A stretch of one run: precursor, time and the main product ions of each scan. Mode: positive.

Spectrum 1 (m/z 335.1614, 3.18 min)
97.034,1274
105.071,2230
120.083,2690
127.052,1822
135.058,2124
135.122,1274
136.074,2176
145.063,1239
147.112,1239
152.096,1362
157.120,1539
161.082,1256
163.080,1929
165.062,1310
171.055,1947
174.085,1964
174.128,1221
176.071,1504
179.037,2141
180.104,1770
181.095,1716
187.087,1380
190.125,1539
191.100,1345
192.140,2744
205.093,2159
207.109,1433
213.078,1380
219.119,1539
235.107,9999
235.141,1822
236.109,1504
249.043,1239
264.118,1274
333.153,2070
335.162,3574

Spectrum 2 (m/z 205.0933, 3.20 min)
82.995,306
100.991,2583
104.029,535
112.992,668
113.038,485
115.004,409
117.041,841
119.002,1047
120.082,468
124.992,465
126.045,2336
139.054,3484
143.002,1236
145.018,9999
146.022,662
148.060,498
149.009,402
152.061,399
159.035,435
160.061,445
161.014,615
161.065,4526
162.065,399
163.029,5727
164.035,608
171.036,322
174.075,346
175.028,379
177.045,489
181.040,1240
183.080,1778
184.083,342
187.030,940
189.046,6933
190.050,538
205.093,961

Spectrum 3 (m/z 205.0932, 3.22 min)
98.976,882
100.954,289
100.993,5468
104.030,1017
112.993,629
113.036,796
117.039,521
119.003,1197
120.010,492
124.991,1118
126.046,1266
127.000,420
133.020,282
139.052,6835
143.001,1128
145.019,9999
146.019,427
147.021,297
148.056,716
152.064,492
161.014,575
161.067,5659
163.029,5292
163.064,959
171.034,521
174.074,289
175.030,300
177.046,358
181.041,1291
183.080,3835
186.049,271
187.031,973
189.045,6279
190.048,583
193.037,307
205.097,1085

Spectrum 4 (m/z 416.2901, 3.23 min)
105.013,1892
110.074,2766
120.078,2286
127.087,2391
129.102,2328
131.032,2474
133.086,9999
134.093,2474
136.061,1975
157.104,2079
175.055,6821
175.097,2307
177.114,9667
181.055,1767
193.067,5654
194.094,1830
195.064,3513
197.127,2766
201.127,2724
205.094,2224
207.110,1726
209.099,1871
209.130,1809
213.083,2058
219.081,1892
228.095,1975
231.092,1892
239.034,1705
251.161,1892
283.177,2556
284.032,1788
307.129,2099
327.201,3325
371.234,4138
395.196,3242
414.164,1933

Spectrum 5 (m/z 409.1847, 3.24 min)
349.187,2863
350.189,774
351.192,345
407.194,9999
409.189,2756

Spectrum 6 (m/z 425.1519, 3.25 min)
116.964,1127
120.080,1158
136.074,1905
145.015,1752
160.988,2234
177.046,1311
178.094,1096
189.043,1998
204.012,2274
205.018,3945
205.092,2376
206.090,1495
207.054,2059
215.140,2571
233.073,3330
247.113,1516
248.036,3615
249.044,6596
249.090,1506
251.083,2418
263.057,1404
265.105,1117
275.062,1772
277.096,3012
291.080,1025
291.115,1127
293.071,4631
321.131,2182
336.091,1260
337.100,4458
338.106,1322
365.155,1455
381.125,4641
382.124,1609
423.158,9999
425.152,9159

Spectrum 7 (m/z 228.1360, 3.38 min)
126.045,212
127.057,342
128.052,450
131.082,212
153.059,378
154.066,4296
155.065,694
179.067,272
180.066,614
181.077,9999
181.111,363
182.079,1605
199.088,4953
200.090,1429

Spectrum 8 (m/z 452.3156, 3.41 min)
105.069,1636
110.072,868
119.088,837
120.083,4465
123.047,1000
129.103,837
135.087,961
136.074,1186
141.068,1186
143.119,892
152.108,6952
161.134,8969
162.138,1124
164.109,2140
165.111,1085
171.119,899
177.113,2116
178.124,2744
179.129,1286
180.140,1116
182.119,2272
190.123,9999
191.127,969
214.116,892
217.080,945
235.111,1402
246.187,9394
247.189,4084
275.178,2101
291.143,945
310.162,837
331.242,1426
416.290,1821
417.303,1085
434.301,1349
450.155,922

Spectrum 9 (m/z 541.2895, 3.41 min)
120.083,546
125.069,526
128.077,383
136.080,638
147.078,541
156.074,495
159.096,454
164.058,612
169.100,413
173.131,582
176.129,393
177.125,398
188.102,470
197.096,449
215.141,434
221.078,424
221.100,760
237.015,388
245.112,521
254.154,378
279.153,490
301.153,597
310.140,398
356.078,408
414.228,378
414.267,449
422.188,403
445.655,378
453.221,383
465.231,572
484.244,388
520.599,398
523.233,388
524.170,403
539.273,434
541.289,9999

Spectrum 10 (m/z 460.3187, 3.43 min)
105.016,862
107.013,1053
131.029,929
131.071,1102
132.103,1092
133.088,9999
134.091,1676
136.075,1590
149.043,1053
152.110,890
164.074,910
175.054,5039
177.114,5537
193.069,5756
195.065,3889
195.117,1369
219.084,996
221.146,2759
227.107,1341
231.177,853
232.138,910
248.113,1016
251.075,1140
263.112,3322
307.138,1484
342.186,910
351.162,967
371.231,1130
372.234,843
415.255,4406
416.269,2690
425.163,1302
439.214,4338
440.221,948
441.170,843
460.320,1858

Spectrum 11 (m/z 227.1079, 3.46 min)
95.027,630
98.975,534
100.993,3305
113.036,920
115.009,449
117.040,521
119.003,749
124.990,601
125.037,439
126.046,607
127.011,399
133.018,690
139.053,3259
143.004,1030
145.019,9999
148.059,944
152.065,732
157.018,534
161.014,854
161.067,5317
163.031,5317
164.033,676
171.035,462
181.041,1082
181.076,1023
183.080,5214
187.032,567
189.046,6562
190.051,1131
199.082,768
205.042,953
205.094,2744
207.057,6576
208.063,528
225.067,429
227.107,1521

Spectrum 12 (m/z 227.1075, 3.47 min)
98.975,818
100.992,3530
104.032,836
113.039,740
115.008,658
117.039,684
119.003,816
124.993,1041
126.045,1102
139.053,3503
143.004,1091
145.019,9999
146.023,564
148.059,632
152.061,602
157.017,614
161.013,719
161.067,4721
163.030,7006
163.058,576
164.035,1020
167.022,500
177.045,512
181.041,1178
181.077,886
182.076,438
183.079,3684
187.031,538
189.045,6694
190.050,632
193.036,450
205.095,2761
207.057,5908
215.061,456
225.065,748
227.105,1578

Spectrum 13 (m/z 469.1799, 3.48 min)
116.965,473
123.056,490
160.989,893
179.002,933
180.102,637
193.012,867
204.010,1254
205.019,1808
222.021,941
227.109,473
233.077,659
247.047,676
248.038,1634
249.045,3342
250.051,663
251.083,516
263.059,499
275.060,785
292.064,1933
292.160,612
293.071,2683
307.087,1023
319.089,533
336.088,698
337.100,3117
351.113,486
364.112,499
380.117,1860
381.125,3112
382.129,1296
424.144,577
425.151,4838
425.217,525
426.156,1604
467.185,1721
469.180,9999

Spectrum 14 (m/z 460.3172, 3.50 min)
102.074,2636
107.008,1861
110.069,2768
120.081,2323
133.088,9999
134.090,2224
136.080,2339
149.039,2602
161.133,1763
171.150,1598
175.057,2306
177.116,7431
178.117,2585
182.083,1714
190.084,1714
193.066,4216
194.071,2191
195.063,2783
201.123,1960
221.142,2519
227.113,1747
243.149,1813
246.085,2405
251.080,1795
252.168,1582
263.113,2422
264.135,2059
286.102,1944
327.200,2009
354.150,2092
369.045,1598
415.259,4216
416.260,2026
417.256,1763
439.217,3625
440.224,2519

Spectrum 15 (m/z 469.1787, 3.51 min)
120.084,584
129.107,597
145.020,712
163.030,681
177.048,597
189.045,1959
205.018,2224
207.057,1189
227.107,672
229.154,531
233.073,1681
247.085,615
248.036,814
249.045,2851
251.084,1308
259.091,668
275.063,707
277.100,1570
281.090,690
292.066,699
293.068,1300
321.130,1251
335.143,893
337.100,2092
360.145,588
365.151,1814
366.160,681
380.118,823
381.123,1760
382.131,805
409.179,1026
425.149,1964
426.153,703
467.186,9999
467.255,703
469.182,4170

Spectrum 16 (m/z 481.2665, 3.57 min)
110.066,398
120.082,640
126.040,298
129.066,305
129.101,349
136.076,758
137.075,557
173.128,412
177.043,522
177.075,395
184.113,377
221.071,384
223.111,367
224.121,339
229.089,374
229.164,585
233.073,917
246.088,360
248.040,336
250.050,367
253.140,305
261.068,360
276.139,398
295.171,398
301.760,305
321.121,519
335.128,422
365.150,349
376.224,301
379.133,343
384.208,374
423.159,754
424.171,422
437.185,332
479.257,353
481.266,9999

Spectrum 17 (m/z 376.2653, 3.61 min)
98.062,3652
112.038,2199
116.074,2822
120.083,5766
121.101,9770
124.077,6742
140.018,2345
150.095,9999
155.084,2697
156.102,2241
163.077,1826
167.093,2593
168.111,1805
170.083,1847
182.064,2448
184.107,2179
185.109,1784
187.090,2199
187.112,1784
188.074,5351
201.148,1950
205.032,1888
205.096,3652
206.155,6410
210.087,1764
215.140,3859
223.117,2096
227.112,2573
233.167,6225
234.165,1805
240.115,2717
241.095,1971
252.046,1867
277.134,1784
320.133,2282
374.174,2116

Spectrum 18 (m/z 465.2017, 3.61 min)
120.080,313
136.076,194
159.088,187
177.110,251
179.123,209
182.088,215
185.166,177
186.126,199
187.113,168
189.098,164
199.079,192
207.118,166
229.156,157
230.159,201
241.120,168
247.140,199
257.109,209
279.083,156
281.113,187
301.124,170
341.112,215
345.155,170
349.190,721
350.194,242
351.188,175
357.221,157
363.166,220
380.164,180
389.182,175
407.194,5053
408.200,1304
419.203,156
425.162,175
448.132,163
463.206,182
465.201,9999

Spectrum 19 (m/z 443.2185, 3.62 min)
91.062,311
99.045,319
103.040,1900
120.082,319
129.105,254
130.065,282
136.076,510
139.055,324
147.066,321
149.055,223
152.060,262
166.088,225
167.088,259
175.101,254
177.053,254
183.081,834
189.048,378
191.091,223
192.070,238
201.124,228
205.094,298
207.053,238
227.106,1227
229.120,399
233.074,533
249.121,9999
250.123,401
252.087,267
257.121,272
272.163,238
295.109,264
321.125,365
338.229,223
366.159,233
385.229,282
441.250,293

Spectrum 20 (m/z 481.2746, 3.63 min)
227.108,124
249.122,756
250.123,91
481.277,9999

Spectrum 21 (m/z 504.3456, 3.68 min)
120.081,684
131.074,851
133.088,9999
134.090,1245
147.119,1200
150.093,1522
175.054,1806
175.096,1232
176.111,1484
177.113,5844
178.116,974
187.107,600
193.068,2749
195.063,2342
206.151,632
217.141,716
221.139,1909
230.161,606
232.175,1045
249.120,806
265.164,974
296.147,761
299.098,600
307.129,638
317.226,742
327.209,684
357.134,645
371.236,1213
415.257,1187
456.198,684
457.169,619
459.282,4438
460.291,1304
483.245,2568
491.199,626
504.345,1800

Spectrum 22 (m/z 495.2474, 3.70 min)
437.240,1797
438.244,415
439.246,63
495.248,9999

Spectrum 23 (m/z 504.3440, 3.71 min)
110.074,1262
115.076,2761
120.081,2019
129.105,1274
133.088,9999
134.089,1554
135.106,1421
147.079,1687
147.117,7011
148.118,1567
150.057,1288
150.093,2856
151.097,1938
161.069,1288
176.109,4528
177.114,7079
181.068,1341
187.107,1315
193.066,2191
195.064,1421
201.123,1739
203.134,1620
221.141,2324
229.162,1355
232.172,2284
235.147,2191
241.150,1593
249.122,1514
291.148,1274
309.198,1527
338.150,1288
429.133,1222
459.287,6083
466.678,1195
483.238,1766
504.341,2973

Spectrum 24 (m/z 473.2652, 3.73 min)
89.060,424
103.040,4960
103.077,290
116.074,263
120.081,312
127.057,251
131.071,977
133.087,9999
134.090,474
135.104,332
143.121,258
147.066,878
148.074,274
159.076,287
175.097,510
177.114,5551
178.117,319
183.146,249
190.094,247
191.093,442
203.098,341
207.124,337
213.090,303
221.140,817
235.119,254
265.165,831
283.176,319
300.221,269
309.192,251
316.098,254
329.142,281
340.145,305
371.230,510
415.257,391
458.220,267
459.286,1053

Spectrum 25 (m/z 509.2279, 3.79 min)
133.087,969
134.092,1059
135.094,744
136.075,933
138.037,1151
143.123,709
147.034,1074
147.118,891
148.062,625
160.044,1445
177.114,1516
182.058,807
204.073,1894
222.122,660
228.122,660
229.078,891
229.100,793
233.075,618
257.110,625
271.128,1887
278.109,680
279.118,1606
293.070,779
308.201,618
335.143,646
364.125,632
381.127,786
393.223,1291
425.149,638
451.220,3003
467.181,660
469.174,1109
490.234,765
491.271,723
507.237,611
509.226,9999

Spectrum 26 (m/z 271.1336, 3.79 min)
100.992,2663
119.002,964
124.993,597
126.045,933
139.053,2946
143.003,563
145.018,8461
146.022,541
152.062,1262
160.059,586
161.016,527
161.067,5097
163.030,5942
169.000,491
174.074,1764
181.040,1121
183.080,2112
187.033,480
189.046,8119
190.051,768
193.067,588
196.088,1301
205.093,2245
207.057,5512
208.060,533
218.102,941
221.075,508
225.068,485
227.107,3352
233.072,9999
234.078,884
240.112,556
249.121,3596
251.083,3984
259.090,613
271.134,5751

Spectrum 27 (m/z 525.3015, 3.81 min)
249.121,100
271.135,1041
272.138,89
273.131,53
525.305,9999

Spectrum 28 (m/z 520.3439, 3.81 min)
131.072,265
133.088,7099
134.091,469
175.099,311
177.115,3347
178.118,402
221.142,568
227.108,334
249.121,1038
265.169,279
271.136,9999
272.138,516
309.196,225
459.286,272
503.316,1150
504.321,246

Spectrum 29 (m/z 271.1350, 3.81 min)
100.993,2949
119.004,463
124.994,517
126.045,1130
139.054,3249
143.004,819
145.019,8256
146.023,917
148.059,1072
152.061,1963
160.059,564
161.068,4133
163.030,5273
174.076,1789
181.041,1048
183.081,3928
187.031,865
189.045,7978
190.050,536
196.088,1640
205.044,604
205.095,2307
207.057,7314
208.061,473
215.062,545
218.102,1294
225.067,821
227.107,2737
231.060,561
233.073,9999
234.076,704
240.115,634
249.121,5165
251.085,4904
259.089,795
271.135,6489

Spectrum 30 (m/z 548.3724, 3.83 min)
120.085,687
131.072,1143
133.088,9999
173.127,564
175.057,1609
175.100,1688
177.115,5639
177.150,657
193.068,1977
194.123,540
195.063,1708
196.064,564
201.125,672
205.098,594
207.119,564
219.083,795
221.142,1409
229.118,633
263.112,652
264.118,550
265.167,707
271.139,712
279.117,692
283.179,868
295.110,751
371.229,756
403.100,707
404.194,599
405.238,628
459.282,785
485.308,721
503.315,3562
504.315,1315
527.268,2174
528.279,844
548.372,3747

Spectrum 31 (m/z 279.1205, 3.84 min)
100.969,989
116.965,2795
120.083,854
132.961,1656
132.981,632
134.976,1289
138.035,9999
139.036,1094
147.040,5878
150.968,669
158.977,1875
159.988,652
160.048,2942
160.992,5073
161.998,779
176.987,1515
179.002,5248
182.062,1910
187.009,762
203.004,1739
203.020,1004
204.009,580
205.018,9696
206.022,1280
219.034,715
222.018,880
223.030,1105
231.035,1601
233.043,600
243.046,790
247.046,609
249.045,5361
250.047,851
271.129,635
272.150,574
277.078,629

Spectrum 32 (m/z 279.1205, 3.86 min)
100.970,705
116.964,3017
125.028,1064
132.960,944
134.977,812
137.036,1248
138.034,8485
139.034,1230
146.042,821
147.040,5468
148.040,635
158.976,1525
160.047,1969
160.991,4775
161.048,619
162.992,659
176.987,1493
179.002,4990
180.004,699
182.061,2088
187.008,1067
203.004,1561
204.011,1070
205.018,9999
206.021,1006
222.022,981
223.027,886
231.035,1193
243.045,859
247.050,638
248.037,997
249.046,4885
250.049,785
251.047,659
272.151,954
275.061,742

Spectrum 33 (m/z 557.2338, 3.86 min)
136.077,1025
183.153,790
189.047,493
205.019,1383
215.142,3171
222.023,532
229.157,563
233.071,842
243.139,689
245.115,515
248.042,1130
249.046,2059
251.085,746
261.159,511
263.064,611
271.141,528
275.060,519
277.103,524
279.142,585
292.064,890
293.075,698
303.116,563
307.087,585
337.101,1082
351.197,497
380.118,951
381.131,1418
425.152,1675
451.170,676
468.175,960
469.181,1867
470.179,536
513.206,2281
514.215,851
555.242,9999
557.233,9965

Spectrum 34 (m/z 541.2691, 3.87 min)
481.269,1730
482.271,402
539.277,9999
541.274,2346

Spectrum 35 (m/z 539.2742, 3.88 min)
481.269,1465
482.271,359
483.276,93
539.275,9999

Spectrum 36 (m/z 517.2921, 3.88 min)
103.040,4035
104.042,390
117.092,208
121.085,208
131.072,1043
133.087,9999
134.091,396
147.067,869
163.098,300
175.098,886
177.114,5405
178.117,285
191.093,296
215.141,234
219.124,261
221.141,1155
265.168,492
283.180,435
309.196,552
353.224,211
371.234,309
415.257,284
459.285,615
503.311,1921

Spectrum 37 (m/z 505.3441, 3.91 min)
98.061,1070
105.071,604
119.087,435
124.077,2732
125.081,226
133.087,636
147.118,9999
148.121,1210
150.093,6567
151.096,600
176.109,4807
177.112,768
209.131,1788
210.134,250
232.172,6596
233.175,1200
235.146,3081
236.149,447
261.162,2149
262.165,329
317.225,1147
318.229,226
320.198,208
346.217,243
402.278,1080
403.284,255
487.333,2096
488.336,590

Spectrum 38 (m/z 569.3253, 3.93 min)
293.146,99
569.329,9999

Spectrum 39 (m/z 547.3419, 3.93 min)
131.072,468
133.088,9999
134.091,1012
175.098,608
177.115,4963
178.118,480
221.141,684
265.169,216
293.147,317
547.337,226

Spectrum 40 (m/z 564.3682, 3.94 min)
89.061,226
131.072,424
133.088,9999
134.090,687
175.098,568
177.115,6157
178.117,534
221.141,1064
222.144,204
265.167,472
271.133,470
283.177,208
293.147,8373
294.149,456
309.193,402
327.203,223
503.312,296
547.340,1726
548.342,703
549.346,208
564.366,299

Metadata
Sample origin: Homo sapiens
Mass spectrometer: maXis
Study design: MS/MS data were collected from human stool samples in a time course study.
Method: maXis instrument, MS/MS
Material: stool
Dataset: Human Stool Study from Human Stool
Tags: Human, Time Course, Stool
